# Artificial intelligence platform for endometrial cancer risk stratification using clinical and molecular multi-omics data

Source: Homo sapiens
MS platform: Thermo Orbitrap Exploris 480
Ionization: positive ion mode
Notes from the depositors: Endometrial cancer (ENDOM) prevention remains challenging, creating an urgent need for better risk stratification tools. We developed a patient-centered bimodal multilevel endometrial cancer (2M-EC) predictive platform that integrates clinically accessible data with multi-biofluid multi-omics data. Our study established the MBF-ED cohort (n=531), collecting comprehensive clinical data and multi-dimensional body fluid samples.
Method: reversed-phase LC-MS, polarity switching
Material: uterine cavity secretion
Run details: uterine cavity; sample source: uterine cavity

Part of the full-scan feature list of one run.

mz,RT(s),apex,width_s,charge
567.027,293,1.5e7,4,3
581.702,294,1.4e7,3,3
239.091,305,2.8e7,4,1
102.128,307,2.4e7,21,-
102.128,311,2.5e7,5,-
102.128,324,3.2e7,9,-
171.149,325,1.8e7,4,1
288.217,331,2.5e7,3,1
102.128,334,3.5e7,10,-
333.144,334,2.3e7,4,1
102.128,340,3.9e7,7,-
246.243,345,2.9e7,4,1
331.205,345,1.4e7,5,1
102.128,350,4.3e7,10,-
102.128,354,4.8e7,9,-
118.123,354,3.0e7,56,-
314.232,359,1.5e7,4,1
132.138,361,2.6e7,57,-
315.134,361,1.5e7,4,1
370.326,366,1.6e7,7,1
311.269,366,2.5e9,5,1
333.251,366,4.7e8,5,1
293.259,366,1.4e8,4,1
643.512,366,6.2e7,4,1
349.225,366,1.3e7,6,1
369.322,368,7.6e7,7,-
315.134,371,1.5e7,7,1
132.138,372,3.3e7,13,-
102.128,372,5.8e7,13,-
118.123,372,3.7e7,13,-
88.112,372,1.4e7,6,-
88.112,377,1.4e7,5,-
316.248,379,2.8e7,4,1
274.274,380,1.9e8,4,1
88.112,380,1.5e7,3,-
102.128,382,6.5e7,10,-
116.107,382,1.6e7,66,-
226.180,382,1.4e7,3,1
230.248,385,3.9e7,4,1
102.128,388,6.8e7,5,-
